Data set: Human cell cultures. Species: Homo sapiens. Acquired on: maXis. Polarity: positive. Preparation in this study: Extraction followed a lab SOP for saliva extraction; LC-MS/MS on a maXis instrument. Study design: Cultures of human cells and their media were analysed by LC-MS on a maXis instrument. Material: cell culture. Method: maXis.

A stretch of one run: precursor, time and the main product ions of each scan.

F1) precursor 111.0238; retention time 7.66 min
strong (>30%): 97.012 100.017 101.014 106.017 100.958
medium (5-30%): 103.884 107.057 88.006

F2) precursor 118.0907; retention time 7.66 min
strong (>30%): 118.089
medium (5-30%): 116.977 118.127

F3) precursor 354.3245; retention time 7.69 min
strong (>30%): 331.302
medium (5-30%): 184.077 295.295 313.294 332.311 131.088 117.085 114.077 167.183 264.277 239.229 333.330 313.074 271.077 308.824 307.793 185.073 330.831

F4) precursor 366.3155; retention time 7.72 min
strong (>30%): 184.073 162.907 265.272
medium (5-30%): 356.802 212.139 264.259 331.230 236.238 277.132 246.061
weak (<5%): 262.257

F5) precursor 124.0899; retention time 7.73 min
strong (>30%): 124.087
medium (5-30%): 123.086 123.061 124.043

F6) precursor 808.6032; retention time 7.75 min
strong (>30%): 184.075
medium (5-30%): 806.575 185.084
weak (<5%): 805.547 663.523 667.571 788.572

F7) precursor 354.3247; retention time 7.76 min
strong (>30%): 184.070 331.305
medium (5-30%): 149.096 264.271 180.181 77.011 131.085 330.899 157.078 181.139 111.063 312.364 312.167 93.036 103.055 331.920 351.833 117.069

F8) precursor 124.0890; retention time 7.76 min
strong (>30%): 124.088
medium (5-30%): 113.017

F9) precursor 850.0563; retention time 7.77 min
strong (>30%): 184.076 808.016 655.990 760.498
medium (5-30%): 204.088 249.912 305.987 809.005 543.967 175.989 400.977 346.975 518.145 295.932 515.775 695.961 722.501 350.805

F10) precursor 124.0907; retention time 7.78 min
strong (>30%): 124.086
medium (5-30%): 123.096 124.052

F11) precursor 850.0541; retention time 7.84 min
strong (>30%): 184.076 807.978
medium (5-30%): 388.998 522.697 254.779 403.953 824.951 830.591 284.006 204.081 560.450 809.022 177.010 305.968 809.054 189.028 587.531 266.979

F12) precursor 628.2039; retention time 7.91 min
strong (>30%): 355.078 371.099 446.111 223.057 373.078 369.356 224.900 545.567 349.423 286.882 299.075
medium (5-30%): 287.004 385.337 225.065 225.023 431.070 513.921 611.173
